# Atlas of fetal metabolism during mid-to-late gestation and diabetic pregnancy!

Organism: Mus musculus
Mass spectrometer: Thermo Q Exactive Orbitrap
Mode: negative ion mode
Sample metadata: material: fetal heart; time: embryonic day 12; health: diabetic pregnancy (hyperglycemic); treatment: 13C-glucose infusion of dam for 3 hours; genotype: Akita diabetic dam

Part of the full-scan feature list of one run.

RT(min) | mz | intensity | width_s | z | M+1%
23.40 | 171.121 | 7.8e3 | 39 | - | -
23.40 | 126.091 | 7.1e3 | 32 | - | -
23.46 | 182.991 | 8.4e4 | 72 | - | -
23.46 | 116.933 | 3.7e4 | 128 | - | -
23.46 | 136.039 | 9.7e3 | 161 | - | -
23.46 | 126.904 | 9.4e3 | 68 | - | -
23.52 | 186.932 | 3.0e4 | 128 | - | -
23.52 | 136.947 | 2.7e4 | 114 | - | -
23.52 | 109.940 | 1.4e4 | 114 | - | -
23.52 | 412.985 | 9.0e3 | 93 | - | -
23.58 | 182.982 | 2.7e4 | 36 | - | -
23.58 | 124.006 | 1.0e4 | 86 | - | -
23.58 | 72.992 | 7.5e3 | 50 | - | -
23.64 | 184.944 | 8.4e3 | 25 | - | -
23.64 | 184.097 | 8.2e3 | 117 | - | -
23.64 | 184.977 | 7.9e3 | 56 | - | -
23.70 | 182.937 | 8.1e4 | 32 | - | -
23.70 | 396.025 | 5.1e4 | 139 | - | -
23.70 | 185.027 | 1.5e4 | 36 | - | -
23.70 | 169.122 | 1.2e4 | 112 | - | -
23.70 | 223.133 | 1.1e4 | 199 | - | -
23.70 | 138.943 | 1.1e4 | 100 | - | -
23.70 | 200.911 | 1.1e4 | 114 | - | -
23.70 | 320.894 | 9.2e3 | 82 | - | -
23.70 | 153.091 | 8.6e3 | 18 | - | -
23.70 | 137.026 | 8.3e3 | 87 | - | -
23.76 | 156.894 | 9.1e3 | 68 | - | -
23.82 | 276.931 | 1.5e4 | 143 | - | -
23.82 | 141.936 | 1.3e4 | 128 | - | -
23.82 | 136.941 | 1.0e4 | 118 | - | -
23.82 | 607.112 | 1.0e4 | 115 | - | -
23.82 | 166.024 | 8.7e3 | 51 | - | -
23.82 | 180.102 | 7.2e3 | 36 | - | -
23.88 | 374.043 | 2.4e4 | 115 | - | -
23.88 | 182.895 | 2.0e4 | 54 | - | -
23.88 | 373.980 | 1.4e4 | 118 | - | -
23.88 | 294.178 | 1.1e4 | 190 | - | -
23.88 | 159.893 | 9.8e3 | 75 | - | -
23.88 | 196.096 | 9.3e3 | 219 | - | -
23.88 | 258.113 | 9.1e3 | 143 | - | -
23.88 | 309.170 | 9.1e3 | 36 | - | -
23.88 | 96.983 | 8.8e3 | 50 | - | -
23.94 | 183.029 | 4.3e4 | 33 | - | -
23.94 | 186.517 | 1.4e4 | 136 | - | -
23.94 | 292.061 | 1.1e4 | 61 | - | -
23.94 | 160.891 | 1.1e4 | 100 | - | -
23.94 | 226.925 | 1.0e4 | 114 | - | -
23.94 | 99.019 | 1.0e4 | 146 | - | -
23.94 | 116.906 | 8.5e3 | 18 | - | -
23.94 | 135.961 | 7.8e3 | 111 | - | -
24.00 | 184.937 | 6.7e4 | 138 | - | -
24.00 | 398.020 | 2.1e4 | 135 | - | -
24.00 | 223.027 | 1.1e4 | 246 | - | -
24.00 | 95.984 | 1.1e4 | 149 | - | -
24.00 | 135.926 | 8.2e3 | 86 | - | -
24.06 | 139.937 | 4.5e4 | 142 | - | -
24.06 | 182.997 | 3.0e4 | 47 | - | -
24.06 | 166.031 | 2.6e4 | 75 | - | -
24.06 | 167.052 | 2.3e4 | 29 | - | -
24.06 | 162.892 | 1.4e4 | 83 | - | -
24.06 | 172.141 | 9.8e3 | 177 | - | -
24.06 | 88.987 | 9.7e3 | 65 | - | -
24.06 | 184.995 | 9.6e3 | 47 | - | -
24.06 | 267.108 | 9.0e3 | 79 | - | -
24.06 | 270.251 | 8.2e3 | 118 | - | -
24.06 | 244.118 | 8.0e3 | 33 | - | -
24.12 | 219.939 | 9.6e3 | 47 | - | -
24.12 | 166.083 | 9.1e3 | 43 | - | -
24.12 | 379.137 | 8.1e3 | 40 | - | -
24.12 | 238.094 | 7.8e3 | 50 | - | -
24.12 | 305.215 | 7.6e3 | 29 | - | -
24.12 | 184.942 | 7.3e3 | 40 | - | -
24.18 | 248.581 | 1.2e4 | 291 | - | -
24.18 | 150.001 | 8.6e3 | 107 | - | -
24.18 | 116.006 | 8.5e3 | 26 | - | -
24.18 | 207.011 | 7.8e3 | 36 | - | -
24.24 | 182.930 | 3.3e4 | 54 | - | -
24.24 | 79.956 | 3.2e4 | 122 | - | -
24.24 | 251.031 | 1.1e4 | 107 | - | -
24.24 | 86.031 | 8.1e3 | 18 | - | -
24.30 | 106.040 | 1.2e5 | 18 | - | -
24.30 | 77.013 | 1.8e4 | 96 | - | -
24.30 | 296.258 | 9.8e3 | 72 | - | -
24.30 | 181.086 | 9.8e3 | 117 | - | -
24.30 | 156.011 | 9.7e3 | 40 | - | -
24.30 | 82.028 | 7.7e3 | 54 | - | -
24.30 | 298.156 | 7.0e3 | 36 | - | -
24.36 | 253.144 | 1.0e4 | 43 | - | -
24.36 | 221.117 | 8.7e3 | 58 | - | -
24.42 | 165.996 | 1.1e4 | 39 | - | -
24.42 | 194.081 | 7.8e3 | 78 | - | -
24.48 | 182.935 | 1.0e5 | 58 | - | -
24.48 | 182.987 | 8.9e4 | 76 | - | -
24.48 | 166.029 | 3.1e4 | 40 | - | -
24.48 | 184.932 | 3.1e4 | 58 | - | -
24.48 | 184.951 | 2.8e4 | 125 | - | -
24.48 | 298.913 | 1.7e4 | 181 | - | -
24.48 | 180.070 | 1.6e4 | 188 | - | -
24.48 | 279.232 | 9.3e3 | 174 | - | -
24.48 | 199.144 | 8.1e3 | 50 | - | -
